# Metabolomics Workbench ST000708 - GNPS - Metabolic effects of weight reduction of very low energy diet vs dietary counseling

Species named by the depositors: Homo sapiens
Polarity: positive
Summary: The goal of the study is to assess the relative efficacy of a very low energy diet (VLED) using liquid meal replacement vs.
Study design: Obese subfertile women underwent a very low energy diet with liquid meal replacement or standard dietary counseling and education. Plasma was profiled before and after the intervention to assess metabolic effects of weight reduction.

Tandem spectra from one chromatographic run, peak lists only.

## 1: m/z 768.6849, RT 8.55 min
strong (>30%): 768.688
medium (5-30%): 88.113 310.312 627.542
weak (<5%): 184.072 311.314 361.274 389.311 709.502 750.532 766.234

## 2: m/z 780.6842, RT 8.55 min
strong (>30%): 780.677
medium (5-30%): 100.111 507.405 575.508 597.485 721.472 721.505
weak (<5%): 146.985 184.073 222.049 223.046 351.214 352.185 352.212 369.352 475.321 479.339 481.378 493.394 507.377 535.436 577.519 605.555 605.574 720.518 745.602 745.634 763.627

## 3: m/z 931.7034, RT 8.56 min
strong (>30%): 931.708
medium (5-30%): 602.517 614.485 772.618 878.732 896.739
weak (<5%): 277.218 489.353 492.373 577.512 578.516 596.483 601.506 601.529 602.543 613.489 614.515 615.464 615.496 616.499 651.459 675.474 772.660 782.635 796.673 814.669 871.532 909.731

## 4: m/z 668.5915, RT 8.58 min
strong (>30%): 339.292 369.339 633.584 650.637
medium (5-30%): 282.289 339.315 479.410 632.631 650.681

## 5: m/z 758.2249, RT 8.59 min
strong (>30%): 758.223
medium (5-30%): 184.074 281.052 341.019 355.072 415.037 429.089 503.107
weak (<5%): 147.065 207.032 221.083 266.998 295.100 326.966 741.178

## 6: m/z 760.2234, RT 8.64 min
strong (>30%): 184.073 760.224
medium (5-30%): 281.053 505.100
weak (<5%): 147.066 185.075 221.081 282.053 283.051 341.018 342.019 343.010 343.032 355.073 417.039 429.092 430.096 431.092 503.111 504.105 758.162

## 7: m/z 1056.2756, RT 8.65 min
strong (>30%): 1056.279
medium (5-30%): 355.070 371.103 429.089 445.121
weak (<5%): 223.061 266.997 281.050 297.085 341.019 503.108 519.140

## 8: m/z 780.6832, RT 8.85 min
strong (>30%): 597.484 721.478 745.626 780.672
medium (5-30%): 102.126 184.075 475.334 575.510 727.621 745.662
weak (<5%): 146.988 223.045 369.349 577.523 698.651 715.576 763.631 778.024

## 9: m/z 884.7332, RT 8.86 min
strong (>30%): 849.699 884.727
medium (5-30%): 547.473 549.487 573.487 587.463 613.485 867.712
weak (<5%): 523.472 569.465 575.506 589.483 595.483 599.503 601.517 621.487

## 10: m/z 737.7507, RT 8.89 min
strong (>30%): 737.751
medium (5-30%): 88.113 632.633 650.643
weak (<5%): 264.266 702.566

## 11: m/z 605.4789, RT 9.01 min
strong (>30%): 605.478
medium (5-30%): 293.215
weak (<5%): 135.115 215.139 275.209 603.546

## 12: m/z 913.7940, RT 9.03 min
strong (>30%): 878.725
medium (5-30%): 575.500 576.508 603.530 631.499
weak (<5%): 895.758

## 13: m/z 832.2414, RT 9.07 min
strong (>30%): 832.241
medium (5-30%): 281.052 355.071 503.113
weak (<5%): 184.072 207.035 221.085 267.011 341.022 415.037 429.091 577.142 649.524 773.504 815.674

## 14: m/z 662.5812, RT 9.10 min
strong (>30%): 369.353
medium (5-30%): 175.148 277.215 627.606 627.637 645.562 645.598
weak (<5%): 135.115

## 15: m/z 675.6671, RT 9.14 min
strong (>30%): 640.631
medium (5-30%): 360.353 675.666

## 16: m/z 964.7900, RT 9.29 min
strong (>30%): 929.763 964.779
medium (5-30%): 601.522 603.533 627.539
weak (<5%): 575.504 647.501 649.521 673.517

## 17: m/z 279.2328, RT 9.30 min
strong (>30%): 98.976 149.023 158.998 159.034 201.048 279.233
medium (5-30%): 67.057 81.073 95.086 121.030 173.051 205.086 219.056 219.091
weak (<5%): 219.020

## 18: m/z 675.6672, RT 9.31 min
strong (>30%): 640.631
medium (5-30%): 360.353 675.668

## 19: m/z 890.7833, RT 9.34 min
strong (>30%): 855.746 890.776
medium (5-30%): 261.222 573.487 577.519 599.502 617.507 837.740
weak (<5%): 575.505

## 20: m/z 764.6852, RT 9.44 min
strong (>30%): 764.683
medium (5-30%): 102.128 465.394 467.412 491.409 493.427 519.439 521.459 547.474 575.507
weak (<5%): 263.239 464.387 549.495 577.511 579.539 603.546 605.548 729.627 747.645 762.244

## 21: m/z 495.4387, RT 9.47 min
strong (>30%): 413.271 495.439
weak (<5%): 57.076 109.098 301.140

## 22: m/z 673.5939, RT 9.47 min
strong (>30%): 369.354 673.594
medium (5-30%): 161.136 305.247 367.338
weak (<5%): 147.117 205.197 235.160 247.242 385.308

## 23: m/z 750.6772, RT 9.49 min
strong (>30%): 750.676
medium (5-30%): 88.113 549.490
weak (<5%): 451.374 453.395 465.389 477.393 479.406 491.409 493.426 505.425 521.452 535.482 537.492 561.484 563.496 748.289

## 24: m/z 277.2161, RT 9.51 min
strong (>30%): 98.977 157.019 277.214
medium (5-30%): 54.987 54.996 67.057 91.059 93.077 95.084 107.086 158.992 175.998 179.116 181.133 216.986 217.028 217.047 217.075 234.183 235.132 235.185
weak (<5%): 119.097 156.986 157.051 158.011 159.031 179.143 199.058

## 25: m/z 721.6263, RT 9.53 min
strong (>30%): 721.621
medium (5-30%): 451.221 580.543 661.553
weak (<5%): 59.061 439.373 439.393 451.200 465.391 549.492

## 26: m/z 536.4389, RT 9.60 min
strong (>30%): 281.050 536.436
medium (5-30%): 156.101 203.185 326.960 364.179 375.317 420.241 467.377 476.319 503.107
weak (<5%): 159.118 169.094 326.974

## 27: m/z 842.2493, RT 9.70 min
strong (>30%): 545.457 547.473 571.473 599.502 825.699
medium (5-30%): 543.441 573.488 597.489 601.520 807.687
weak (<5%): 261.220

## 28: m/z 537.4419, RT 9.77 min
strong (>30%): 537.445
weak (<5%): 109.104 119.087 131.086 147.064 157.103 159.120 161.143 169.106 171.119 173.132 175.145 177.164 187.152 199.145 209.133 225.161 227.181 281.049 282.046 282.281 326.966 445.384 445.413 455.382 504.099 504.134 520.139

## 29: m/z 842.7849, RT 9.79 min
strong (>30%): 545.456 547.472 571.471 597.488 825.696
medium (5-30%): 261.221 521.458 543.441 549.487 569.456 573.487 575.499 599.502 807.687
weak (<5%): 285.242 337.273 601.518

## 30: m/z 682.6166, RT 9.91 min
strong (>30%): 367.337 369.352 682.608
medium (5-30%): 243.210 385.345
weak (<5%): 279.233 665.562

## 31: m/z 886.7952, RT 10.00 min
strong (>30%): 869.730
medium (5-30%): 575.507 577.514 587.486 588.511 589.483 600.512 603.532 613.477 883.864
weak (<5%): 59.062 277.212 587.461 589.504 599.483 851.686

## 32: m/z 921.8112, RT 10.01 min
strong (>30%): 599.503 600.508 601.522 602.523 624.508 904.747
medium (5-30%): 287.237 337.275 338.278 339.290 573.489 574.490 575.505 576.506 621.487 622.491 623.506 625.521 626.522 647.503 648.506 650.522 918.824
weak (<5%): 203.179 269.227 598.486

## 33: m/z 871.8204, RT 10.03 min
strong (>30%): 573.488 574.491 575.503 576.506 597.489 598.492 600.506 854.732
medium (5-30%): 261.221 550.491 571.473 572.476 599.504 602.523 836.722 868.979
weak (<5%): 262.224 313.273 578.520 626.526

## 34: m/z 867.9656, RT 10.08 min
strong (>30%): 88.112 549.493 552.534 580.538 838.719
medium (5-30%): 89.118 102.126 263.271 265.267 550.464 550.488 551.513 552.506 564.799 577.519 579.505 579.529 585.525 849.739

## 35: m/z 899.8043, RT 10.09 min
strong (>30%): 599.501 600.508 601.516 602.520 603.528 604.528 882.755
medium (5-30%): 575.503 576.510 577.505 578.510 597.492 598.491 625.517 626.521 628.528 864.744

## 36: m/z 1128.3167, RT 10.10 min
strong (>30%): 1128.318
medium (5-30%): 355.070 429.090
weak (<5%): 207.031 221.084 266.997 281.052 295.103 341.018 369.121 415.037 489.061 503.107 577.125 651.142 1111.283

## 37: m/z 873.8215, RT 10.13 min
strong (>30%): 574.493 575.504 576.508 599.505 600.508 602.523 856.748
medium (5-30%): 573.489 577.520 578.523 601.520 838.736

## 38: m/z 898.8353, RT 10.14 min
strong (>30%): 576.509 577.513 599.505 601.520 881.757
medium (5-30%): 575.504 598.491 600.509 603.533 624.510 625.513 627.524 863.745
weak (<5%): 602.522 626.525 895.911

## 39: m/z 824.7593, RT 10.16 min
strong (>30%): 824.756
medium (5-30%): 524.474 525.481 549.481 550.485 551.494 578.519 579.518
weak (<5%): 523.470 526.484 527.489 548.477 552.497 553.494 553.518 554.514 576.509 577.494 577.517 580.529 581.537 606.547 807.709

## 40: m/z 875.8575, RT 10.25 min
strong (>30%): 575.502 576.507 577.515 578.520 601.515 602.521 858.758
medium (5-30%): 574.493 579.526 580.529 600.507 603.530 604.536 840.746 872.989
weak (<5%): 599.505

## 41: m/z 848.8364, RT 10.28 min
strong (>30%): 549.487 551.504 575.502 577.518 603.534
medium (5-30%): 831.744
weak (<5%): 846.063

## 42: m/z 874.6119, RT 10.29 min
strong (>30%): 575.502 577.518 601.518
medium (5-30%): 576.507 578.524 579.524 600.507 603.533 857.758
weak (<5%): 574.490 839.746

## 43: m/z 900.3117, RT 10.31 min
strong (>30%): 600.509 601.519 603.533 883.770
medium (5-30%): 575.502 576.506 577.515 578.523 579.524 599.501 602.525 604.536 605.543 625.521 626.521 627.526 865.757 882.757 900.313
weak (<5%): 595.849 598.492

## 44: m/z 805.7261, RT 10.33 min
strong (>30%): 549.487 805.725
medium (5-30%): 523.472 551.501 577.518
weak (<5%): 495.440 577.552 605.552 787.716

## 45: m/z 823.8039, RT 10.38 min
strong (>30%): 523.472 524.476 549.488 550.491 552.505 578.522
medium (5-30%): 522.462 551.500 577.517

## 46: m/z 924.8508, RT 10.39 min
strong (>30%): 603.536 625.520 907.778
medium (5-30%): 203.179 269.227 287.238 339.290 577.520 601.521 623.503 627.536 651.536
weak (<5%): 313.255 889.762

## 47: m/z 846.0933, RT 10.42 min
strong (>30%): 405.285 421.201 537.485 549.488 551.497 563.496 577.515 757.605 785.584 785.619 786.601
medium (5-30%): 139.135 221.084 337.134 393.191 422.207 477.251 478.266 523.479 534.314 547.459 565.526 575.368 575.392 576.377 757.639 758.609 758.641

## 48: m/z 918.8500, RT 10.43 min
strong (>30%): 613.892 614.896
medium (5-30%): 612.887 615.898 918.854

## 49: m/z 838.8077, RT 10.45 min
strong (>30%): 538.491 539.495 564.508 565.510 578.523 579.526
medium (5-30%): 537.486 550.494 551.497 552.506 553.508 563.502 566.521 567.526 577.515 592.539 593.539 821.751

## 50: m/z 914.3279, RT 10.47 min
strong (>30%): 610.870 914.326
medium (5-30%): 601.517 609.867 611.876 612.891
weak (<5%): 575.501 577.523 592.533 593.545 599.507 603.533 605.549 608.866 613.890 615.531 617.550 627.533 629.540 883.779 895.872 896.861 900.807

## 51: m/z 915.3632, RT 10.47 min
strong (>30%): 610.872 611.879 612.885
medium (5-30%): 609.865 613.886
weak (<5%): 615.529
